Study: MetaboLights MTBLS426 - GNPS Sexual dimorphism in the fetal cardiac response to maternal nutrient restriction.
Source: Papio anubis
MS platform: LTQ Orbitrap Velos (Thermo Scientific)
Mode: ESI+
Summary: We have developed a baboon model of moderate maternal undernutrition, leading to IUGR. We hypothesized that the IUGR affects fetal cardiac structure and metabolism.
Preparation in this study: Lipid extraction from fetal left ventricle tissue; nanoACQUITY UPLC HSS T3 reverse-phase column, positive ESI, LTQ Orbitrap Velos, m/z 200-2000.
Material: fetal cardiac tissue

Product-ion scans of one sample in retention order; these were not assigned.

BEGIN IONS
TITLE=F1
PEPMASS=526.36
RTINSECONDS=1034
375.9564 100
509.4937 35
476.3801 25
385.3956 22
508.4246 16
334.9556 15
477.0260 14
435.0322 6
341.2632 5
456.5260 4
496.1074 4
184.1912 4
302.2806 3
467.4740 3
491.4753 3
323.2801 2
END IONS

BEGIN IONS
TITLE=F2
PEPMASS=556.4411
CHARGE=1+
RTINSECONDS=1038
133.0859 100
177.1120 31
371.2275 15
327.2013 5
221.1382 3
283.1747 3
131.0705 2
END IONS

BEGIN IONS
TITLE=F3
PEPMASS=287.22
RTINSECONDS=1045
245.1944 100
227.1896 99
269.2418 53
246.1098 47
231.1505 28
243.0785 26
225.0337 24
176.9234 22
223.2565 22
133.0558 19
155.1080 19
95.1234 18
263.0970 15
213.2644 15
147.0316 13
264.1276 12
217.0852 12
137.1301 11
END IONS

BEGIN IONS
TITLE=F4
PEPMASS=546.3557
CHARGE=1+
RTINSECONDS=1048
184.0015 100
528.4251 87
529.4602 39
474.7010 7
475.5665 4
END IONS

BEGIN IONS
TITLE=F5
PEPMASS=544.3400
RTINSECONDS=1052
473.5170 100
526.4745 33
184.0321 22
467.8489 17
474.1621 3
END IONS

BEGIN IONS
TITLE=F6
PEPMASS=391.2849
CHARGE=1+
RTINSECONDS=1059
279.2123 100
148.9582 79
373.4256 32
261.2759 19
166.9398 15
113.1106 14
355.1909 13
333.3896 9
331.7305 6
350.2065 5
374.3472 5
347.1269 4
97.1263 4
293.3375 4
349.3416 4
181.1331 4
366.9886 4
201.2135 4
END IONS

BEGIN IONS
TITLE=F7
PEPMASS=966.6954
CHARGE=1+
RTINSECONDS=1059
133.0859 100
184.0732 29
177.1120 17
131.0701 8
175.0962 6
117.0918 3
560.7852 2
474.2635 2
739.0667 2
206.8476 2
669.2169 2
END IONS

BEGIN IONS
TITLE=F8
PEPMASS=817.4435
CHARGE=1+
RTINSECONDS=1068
696.4058 100
124.1120 21
373.1967 17
202.1074 12
573.3015 12
728.4317 6
184.0733 6
357.2372 4
455.2765 3
727.4184 2
125.0965 2
END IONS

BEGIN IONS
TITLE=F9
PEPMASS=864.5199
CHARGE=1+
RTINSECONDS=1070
782.5681 100
846.7141 83
485.4185 23
664.5994 20
581.5335 18
298.2366 12
828.7543 12
746.6234 12
463.4828 10
764.6075 9
832.6243 7
692.5853 7
847.5535 7
804.5339 7
624.3752 5
856.1725 5
184.0980 4
829.7648 4
END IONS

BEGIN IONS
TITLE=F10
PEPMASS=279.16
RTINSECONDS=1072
205.0632 100
261.1295 76
149.0662 21
243.1681 15
262.1674 10
167.0148 8
185.0702 7
251.2170 7
135.0221 7
237.1910 6
219.0971 6
195.1279 6
179.0967 5
202.2535 5
151.0214 5
134.0808 4
234.8889 4
145.9207 4
END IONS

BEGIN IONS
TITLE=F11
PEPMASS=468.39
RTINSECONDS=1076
283.1750 100
133.0859 80
177.1122 31
195.1227 9
239.1487 8
221.1383 3
END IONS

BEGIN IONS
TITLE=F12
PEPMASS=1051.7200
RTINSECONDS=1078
750.6899 100
951.8016 62
668.6325 48
467.4310 37
385.3698 13
868.7741 12
585.6452 6
911.9766 5
1033.9504 3
1015.8784 3
952.8234 3
751.9095 2
610.6167 2
995.7928 2
END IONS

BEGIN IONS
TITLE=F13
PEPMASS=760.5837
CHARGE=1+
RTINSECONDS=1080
184.0206 100
561.4390 19
742.4730 16
743.6810 9
575.6830 8
543.5057 5
725.7588 4
673.5409 4
702.5251 4
184.9085 3
619.5649 3
606.7746 3
701.6879 3
496.3994 3
699.5713 2
710.6047 2
654.6039 2
522.7861 2
END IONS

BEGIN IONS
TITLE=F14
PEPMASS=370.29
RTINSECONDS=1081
353.3948 100
227.1012 94
352.3278 40
329.0759 14
310.2541 14
312.3616 10
362.3682 9
295.2264 6
355.0715 6
313.2345 6
311.3317 6
334.2591 5
354.0855 5
184.1143 5
152.0273 5
202.1023 5
287.3108 4
280.2391 4
END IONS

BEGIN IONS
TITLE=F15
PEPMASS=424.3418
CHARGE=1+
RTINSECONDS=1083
407.3971 100
245.2168 43
365.3730 40
263.2295 30
406.4229 28
309.1657 25
189.0974 19
269.2002 17
281.2236 13
230.2737 13
283.2414 13
267.1880 13
175.1985 13
295.2179 12
255.2422 12
323.3025 11
179.1031 10
147.1249 10
END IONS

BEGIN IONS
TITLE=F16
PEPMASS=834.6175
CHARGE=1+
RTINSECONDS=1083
133.0859 100
184.0732 59
177.1121 21
131.0701 5
175.0959 4
117.0906 3
747.4893 3
221.1380 2
END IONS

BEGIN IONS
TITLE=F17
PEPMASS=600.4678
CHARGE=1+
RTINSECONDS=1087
203.0081 100
262.0819 40
133.0859 24
497.2164 22
206.0552 16
184.0748 15
146.9815 12
288.0472 10
366.6660 8
211.0956 8
178.8012 7
425.2084 7
164.8049 7
275.8559 7
238.1157 6
115.0811 6
END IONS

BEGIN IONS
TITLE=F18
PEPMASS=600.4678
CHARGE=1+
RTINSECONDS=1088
583.6410 100
262.0655 13
540.4587 12
415.2930 12
582.3876 9
390.3212 9
497.2863 8
484.4000 8
518.6655 8
541.3857 8
459.4836 6
591.7192 6
344.1342 5
478.6812 4
477.4921 4
362.2395 4
485.3925 3
203.0372 3
END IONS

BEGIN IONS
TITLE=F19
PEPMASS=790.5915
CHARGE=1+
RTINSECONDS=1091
133.0860 100
184.0733 52
177.1121 21
605.5512 9
131.0702 6
185.0770 3
175.0960 3
117.0906 2
221.1381 2
END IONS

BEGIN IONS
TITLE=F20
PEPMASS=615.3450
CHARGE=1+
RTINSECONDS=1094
598.5650 100
597.6368 55
474.4819 39
555.4059 33
606.3282 24
557.4365 22
607.4845 19
571.6128 19
554.5862 18
284.2883 17
532.4612 16
539.4773 16
570.1798 14
477.5223 13
498.5088 13
556.8237 13
593.6658 12
491.8758 12
END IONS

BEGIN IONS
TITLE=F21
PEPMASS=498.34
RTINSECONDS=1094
184.0732 100
185.0769 40
186.0777 30
498.3464 5
104.1068 3
480.3357 3
END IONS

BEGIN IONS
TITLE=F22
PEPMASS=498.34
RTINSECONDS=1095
480.4550 100
184.0744 58
185.0541 31
186.0490 21
481.5599 7
478.4986 5
313.2089 3
397.9458 2
END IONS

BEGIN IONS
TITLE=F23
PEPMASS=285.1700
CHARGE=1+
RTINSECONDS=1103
219.0866 100
153.0034 77
285.1696 64
137.0085 60
203.0918 52
237.0973 35
221.1025 30
121.0135 30
171.0140 19
243.0197 10
155.0187 6
244.0205 5
261.0312 4
225.0089 3
END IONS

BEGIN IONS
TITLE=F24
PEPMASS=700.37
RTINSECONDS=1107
341.3048 100
425.3264 64
184.0733 37
459.2552 4
426.8515 4
104.1069 4
133.0859 4
155.0095 4
194.8801 4
358.7735 3
464.3423 3
420.7278 3
676.4537 3
665.6489 3
343.2641 3
364.7157 3
139.9991 3
152.8904 3
END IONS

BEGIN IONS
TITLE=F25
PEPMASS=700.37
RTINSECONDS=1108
341.3180 100
425.4493 91
682.3768 83
515.3756 63
610.3470 32
683.4943 30
664.4749 22
559.4614 10
656.6514 10
668.4733 10
184.0207 9
642.1241 8
508.5079 7
526.4364 6
640.5438 6
650.4788 6
614.5380 6
497.5374 6
END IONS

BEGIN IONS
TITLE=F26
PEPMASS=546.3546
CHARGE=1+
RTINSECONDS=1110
528.4011 100
184.0139 31
529.4830 11
388.3499 2
END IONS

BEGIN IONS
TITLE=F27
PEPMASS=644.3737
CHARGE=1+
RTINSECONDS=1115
581.4755 100
568.4509 42
567.5296 12
416.3470 12
627.6816 8
553.5332 7
583.6037 6
453.5061 6
184.0589 3
503.6097 3
499.5602 3
626.6636 3
282.2686 2
371.3031 2
END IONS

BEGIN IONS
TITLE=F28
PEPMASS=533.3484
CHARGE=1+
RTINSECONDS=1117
392.4182 100
515.3451 56
511.7063 49
524.8022 42
516.5385 37
218.1908 34
391.2273 29
458.4175 24
316.1996 24
237.1313 24
136.0629 18
325.7805 16
382.7758 15
279.1010 14
489.0308 14
507.2464 13
475.4205 12
393.2640 12
END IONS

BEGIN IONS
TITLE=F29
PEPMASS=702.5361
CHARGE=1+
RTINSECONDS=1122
133.0859 100
177.1121 27
184.0732 16
175.0963 4
131.0701 3
221.1386 3
503.3048 3
END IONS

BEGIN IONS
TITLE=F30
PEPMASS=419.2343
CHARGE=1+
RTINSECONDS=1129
307.1095 100
363.1719 90
163.0155 49
251.0469 39
124.9996 23
360.8384 23
181.0259 12
123.1160 5
95.1021 4
366.6670 4
364.7494 4
END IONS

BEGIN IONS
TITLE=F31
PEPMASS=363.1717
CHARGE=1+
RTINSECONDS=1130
251.0468 100
307.1095 91
363.1717 27
133.0861 3
END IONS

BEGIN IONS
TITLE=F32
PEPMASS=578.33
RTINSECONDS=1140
518.3691 100
560.3446 86
390.2938 65
437.4365 46
321.9107 38
519.4518 34
364.3139 23
561.4260 20
265.2898 13
480.4612 13
184.0974 13
488.4360 11
569.6891 10
559.6984 9
535.4532 8
520.3856 8
392.7104 7
435.6583 6
END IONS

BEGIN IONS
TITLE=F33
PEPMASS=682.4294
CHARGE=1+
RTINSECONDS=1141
184.0732 100
255.2319 14
437.2017 12
341.3041 11
104.1066 5
497.3913 4
125.0005 4
276.9896 3
547.4907 3
123.1156 3
188.0385 3
353.7461 3
334.0325 3
96.9710 3
179.0341 2
END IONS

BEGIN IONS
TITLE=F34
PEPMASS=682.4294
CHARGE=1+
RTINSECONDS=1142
632.4936 100
497.5602 30
664.4474 15
541.4773 6
579.3592 6
665.5664 4
412.2688 3
650.5365 3
341.3602 3
184.0101 3
496.5457 2
END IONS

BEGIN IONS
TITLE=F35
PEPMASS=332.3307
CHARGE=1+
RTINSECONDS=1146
240.2655 100
315.2989 10
314.3559 8
300.2867 7
301.9533 7
321.9249 3
216.0197 3
291.3174 3
149.1506 3
270.1772 3
186.1606 2
227.1454 2
208.9673 2
END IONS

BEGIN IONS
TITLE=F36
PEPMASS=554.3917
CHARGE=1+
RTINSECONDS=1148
496.4255 100
413.4056 17
536.5941 11
537.5704 7
355.3804 5
284.0251 4
511.3276 3
489.4414 3
535.4380 3
554.3892 3
546.0793 2
524.8740 2
354.2461 2
END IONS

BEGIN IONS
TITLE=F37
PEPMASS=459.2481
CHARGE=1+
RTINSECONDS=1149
146.8961 100
313.2325 96
415.3504 57
441.3034 45
442.3629 31
450.5161 31
177.1097 29
314.3661 23
403.3153 22
371.2997 16
265.0128 13
133.0251 12
353.3335 12
428.7709 11
221.0671 10
131.0148 6
279.3033 6
429.4474 6
END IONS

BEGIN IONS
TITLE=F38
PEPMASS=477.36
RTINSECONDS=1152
419.3387 100
341.3732 29
342.4052 3
137.0093 2
END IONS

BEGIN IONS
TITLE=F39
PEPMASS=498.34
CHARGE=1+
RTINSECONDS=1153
184.0732 100
185.0769 43
104.1068 41
186.0776 32
498.3449 31
105.1101 12
480.3359 10
255.2320 2
315.2802 2
END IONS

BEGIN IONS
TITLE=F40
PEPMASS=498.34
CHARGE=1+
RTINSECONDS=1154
480.4190 100
479.4463 52
184.0299 28
185.0306 10
104.0467 7
186.0316 6
478.4457 4
105.0298 3
END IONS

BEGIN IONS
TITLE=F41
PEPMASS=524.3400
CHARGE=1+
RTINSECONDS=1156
184.0131 100
506.4366 35
184.9706 12
186.0029 8
END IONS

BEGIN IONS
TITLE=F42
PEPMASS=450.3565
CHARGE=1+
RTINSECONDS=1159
391.3436 100
307.2953 38
432.4614 34
433.4584 18
137.1517 17
293.2343 17
314.3166 16
390.4054 15
187.1468 15
335.2219 14
441.8708 14
321.2754 11
392.3773 11
109.0997 11
237.1344 10
417.7683 9
173.1537 9
279.3189 9
END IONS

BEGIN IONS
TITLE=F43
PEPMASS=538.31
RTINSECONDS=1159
397.2946 100
478.8654 26
419.8520 14
322.9147 6
313.2743 4
304.9039 4
479.8672 4
239.2370 3
453.8590 3
159.0655 3
435.8495 3
360.8382 2
110.0601 2
436.8543 2
END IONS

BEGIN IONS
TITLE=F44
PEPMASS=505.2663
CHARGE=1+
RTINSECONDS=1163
135.9621 100
445.3844 22
218.1011 21
458.4271 18
411.4219 11
364.4504 9
446.4840 7
487.4673 4
162.0655 4
341.4174 4
435.0425 4
336.2105 3
123.0823 3
488.3100 2
354.3575 2
END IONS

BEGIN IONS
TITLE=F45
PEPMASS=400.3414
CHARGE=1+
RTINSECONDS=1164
341.2776 100
239.1819 12
85.0714 11
342.2624 3
300.1247 3
END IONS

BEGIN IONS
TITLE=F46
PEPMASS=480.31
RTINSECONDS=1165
339.3431 100
462.3765 11
420.3351 6
END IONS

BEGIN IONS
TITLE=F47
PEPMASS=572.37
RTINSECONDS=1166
183.9930 100
554.4282 100
372.2907 18
373.2693 14
371.2557 11
555.5031 11
563.5751 3
541.7566 2
END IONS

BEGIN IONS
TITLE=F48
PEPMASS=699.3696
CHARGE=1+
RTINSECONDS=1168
681.5274 100
184.0452 60
640.5395 52
601.5446 38
627.6456 36
513.6857 32
514.8567 30
639.7095 28
677.1772 28
558.4749 25
667.5020 25
657.5457 24
608.7322 20
573.5444 19
496.4633 18
682.6328 17
661.1843 17
595.5607 16
END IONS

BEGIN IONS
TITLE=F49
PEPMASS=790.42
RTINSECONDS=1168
184.0731 100
790.4238 69
419.2304 60
373.1965 59
123.1167 11
605.5481 10
383.2544 7
185.0765 7
136.0521 6
727.4277 5
125.0963 4
754.4445 4
202.1068 4
333.1650 3
182.1541 2
218.1301 2
445.2421 2
END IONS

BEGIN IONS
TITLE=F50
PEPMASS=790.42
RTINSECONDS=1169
605.6110 100
419.2358 26
754.4957 23
373.1868 21
772.6337 19
183.9546 11
383.3226 6
649.6281 5
501.3082 4
773.6140 3
755.3645 3
591.6156 3
730.3516 3
758.5243 3
619.5730 3
740.6043 2
END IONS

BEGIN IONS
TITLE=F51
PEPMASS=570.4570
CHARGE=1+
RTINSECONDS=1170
133.0859 100
177.1121 31
371.2276 17
184.0732 6
327.2018 4
221.1384 4
283.1748 3
131.0700 2
239.1486 2
END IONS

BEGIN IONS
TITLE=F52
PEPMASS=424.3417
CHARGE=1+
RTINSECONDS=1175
407.4135 100
365.3118 65
406.4083 33
263.3074 14
394.3567 7
149.1105 6
147.1728 6
383.3783 6
270.3394 6
408.4086 6
366.3253 6
241.1782 5
239.1988 5
221.2745 5
415.9814 4
370.7668 4
269.2234 4
379.3987 4
END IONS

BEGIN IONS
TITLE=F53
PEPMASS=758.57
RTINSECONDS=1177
183.9961 100
740.5266 19
698.4917 11
699.6127 6
478.5264 6
573.5384 6
749.4164 5
722.6406 5
726.5930 4
520.4467 4
504.5262 4
655.3483 3
617.1284 3
741.3897 3
502.3077 3
700.4760 3
496.4106 3
503.2216 3
END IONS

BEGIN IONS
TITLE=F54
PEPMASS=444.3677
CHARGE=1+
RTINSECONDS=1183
385.3850 100
367.3418 47
145.0243 33
427.3846 28
265.2792 25
283.3088 15
426.3337 14
388.2594 13
311.3437 11
386.4072 11
297.2885 11
368.4395 10
255.1589 9
135.0896 9
429.3064 8
412.4517 8
317.7322 7
414.3939 7
END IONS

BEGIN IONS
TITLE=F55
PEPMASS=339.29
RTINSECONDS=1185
339.2892 100
121.1011 22
95.0853 21
135.1169 20
97.1010 18
109.1011 15
149.1323 8
111.1170 8
107.0855 7
265.2530 6
123.1168 6
93.0697 5
247.2435 5
153.1279 5
163.1477 5
97.0644 4
111.0800 3
125.0958 3
END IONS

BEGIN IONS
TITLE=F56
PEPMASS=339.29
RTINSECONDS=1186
321.3471 100
265.2856 95
247.2142 64
149.1060 21
121.0162 19
135.0302 18
123.0211 15
165.1261 14
80.9966 14
109.0934 14
177.2069 14
181.1479 11
303.3529 10
267.2910 10
139.0743 9
223.1562 9
269.1331 8
239.0339 7
END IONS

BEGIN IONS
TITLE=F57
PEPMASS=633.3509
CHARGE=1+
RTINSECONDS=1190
216.1229 100
633.3503 73
419.2305 70
136.0524 22
123.1167 20
383.2539 15
570.3505 10
597.3740 8
218.1303 6
539.3325 5
184.0734 5
202.1077 5
159.0652 4
242.1387 4
100.0755 4
176.0917 4
298.2007 4
356.2302 3
END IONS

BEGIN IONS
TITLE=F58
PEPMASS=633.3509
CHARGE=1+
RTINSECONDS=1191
597.4486 100
419.2716 44
216.0548 24
383.3018 9
567.4362 6
501.3624 3
615.5383 3
298.2108 2
570.5243 2
END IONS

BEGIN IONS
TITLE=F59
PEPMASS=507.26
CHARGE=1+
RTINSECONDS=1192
137.9387 100
220.0734 26
489.4151 16
460.4058 16
498.7358 15
411.3460 14
447.3516 11
477.6550 8
484.5504 7
135.9272 7
492.1406 6
449.4478 5
123.0847 5
419.2599 5
218.1652 5
164.1057 5
461.5483 5
485.9669 5
END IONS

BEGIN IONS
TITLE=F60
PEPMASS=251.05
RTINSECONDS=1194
251.0468 100
241.9874 7
220.0606 3
233.0921 3
153.0703 1
233.1889 1
223.9767 1
233.0375 1
233.2223 1
105.9457 1
164.2119 1
149.8734 1
95.0478 1
END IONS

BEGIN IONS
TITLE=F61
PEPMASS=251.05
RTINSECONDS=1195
233.2969 100
193.1047 34
209.0650 14
137.1229 13
141.1044 10
123.1258 10
169.0689 10
144.9405 9
139.0491 9
179.1912 8
108.0011 8
121.1039 8
135.0528 8
109.0479 6
220.1106 5
234.2036 5
208.0801 5
223.2328 5
END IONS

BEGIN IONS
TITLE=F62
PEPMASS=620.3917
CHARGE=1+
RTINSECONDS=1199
184.0139 100
602.5582 18
479.5069 12
480.5094 4
603.5568 4
390.3902 3
561.4391 3
508.4506 2
576.8038 2
184.8148 2
536.3704 2
590.3640 2
601.9081 2
364.4150 2
560.3647 2
END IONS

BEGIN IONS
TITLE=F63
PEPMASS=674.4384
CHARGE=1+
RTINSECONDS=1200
184.0463 100
656.5734 18
657.7101 8
618.4681 7
615.5845 6
587.5309 6
642.5120 6
390.3093 5
631.5132 4
624.5330 4
576.6796 4
616.5580 3
364.3936 3
617.3928 3
524.6397 2
619.4247 2
311.3160 2
614.2946 2
END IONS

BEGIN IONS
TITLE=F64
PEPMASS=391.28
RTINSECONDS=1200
149.0233 100
167.0010 66
148.9905 32
391.2746 28
181.0260 15
167.0337 13
279.1238 9
119.1215 5
211.2070 5
222.8430 5
161.0204 4
222.7789 4
END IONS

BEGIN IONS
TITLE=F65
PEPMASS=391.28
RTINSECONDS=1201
279.1060 100
148.9502 40
166.9608 23
373.3399 23
113.1030 9
71.0517 5
347.1882 5
321.3627 3
260.7108 3
331.0851 3
261.3213 3
209.1125 2
374.3987 2
345.1799 2
359.3049 2
END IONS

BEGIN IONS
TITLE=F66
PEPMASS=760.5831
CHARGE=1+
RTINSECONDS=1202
183.9781 100
710.5214 22
742.5535 15
673.5366 7
743.5885 4
185.0835 4
641.5216 3
728.5518 3
724.5974 2
700.5647 2
476.3148 2
505.2247 2
619.5965 2
623.3537 2
709.4640 2
END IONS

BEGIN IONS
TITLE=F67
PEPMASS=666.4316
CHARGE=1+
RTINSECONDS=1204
184.0612 100
648.5533 30
634.5563 24
525.5732 12
481.5793 10
563.3500 6
633.9197 3
606.5684 3
564.3299 3
608.5534 3
605.6469 3
607.3891 3
616.6088 3
620.5555 3
364.3363 2
507.5906 2
477.4690 2
463.5205 2
END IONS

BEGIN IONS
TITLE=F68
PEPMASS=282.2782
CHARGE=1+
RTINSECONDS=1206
264.3293 100
265.2722 89
211.2558 20
222.0773 10
149.0865 8
236.1335 7
237.1988 7
240.1514 7
214.2263 6
254.1866 6
128.1156 6
253.1304 5
177.0932 5
259.1220 4
97.0266 4
135.1333 4
71.0993 4
212.1452 3
END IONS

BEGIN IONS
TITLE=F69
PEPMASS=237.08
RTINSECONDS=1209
195.0359 100
116.9679 75
134.9784 8
237.0838 5
152.9886 2
219.2108 2
END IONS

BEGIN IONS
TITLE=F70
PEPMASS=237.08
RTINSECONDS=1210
194.9872 100
219.2130 37
179.0620 6
152.0793 5
121.1016 4
201.0689 4
97.0617 3
81.0913 3
209.2383 3
151.1760 3
161.0800 3
159.0063 3
197.0116 3
191.1541 2
193.0472 2
END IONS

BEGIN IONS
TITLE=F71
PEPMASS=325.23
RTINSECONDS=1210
325.2341 100
266.9893 27
282.9633 25
283.0000 24
224.9786 20
123.1156 18
266.0039 17
252.9539 16
265.0089 15
106.9757 14
121.1051 12
109.1503 12
END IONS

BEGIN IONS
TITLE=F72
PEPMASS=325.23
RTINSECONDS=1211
307.2084 100
308.2585 33
267.1187 29
269.2224 13
285.3135 12
283.0865 11
289.2820 11
199.2383 11
265.0865 10
295.2241 9
290.2340 9
293.3067 8
201.1522 8
154.1009 8
297.1742 7
205.1584 7
268.0792 7
237.1670 7
END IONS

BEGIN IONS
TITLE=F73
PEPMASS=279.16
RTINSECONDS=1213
205.0139 100
148.9981 27
261.2098 25
243.2348 14
167.0724 9
109.0278 7
203.1201 4
139.0705 4
191.2210 4
223.0906 4
195.0637 3
220.2076 3
151.1880 3
221.2786 3
219.2213 3
244.1449 2
217.2198 2
222.1180 2
END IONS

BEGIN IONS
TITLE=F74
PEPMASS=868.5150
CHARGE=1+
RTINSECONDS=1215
371.2006 100
654.4590 71
499.3568 48
453.4146 41
216.0491 38
581.4148 35
821.6691 31
571.3758 22
298.1203 22
850.5818 16
736.5323 15
324.2021 15
699.5701 10
397.2347 9
809.4636 7
202.0178 7
416.3369 6
538.5004 5
END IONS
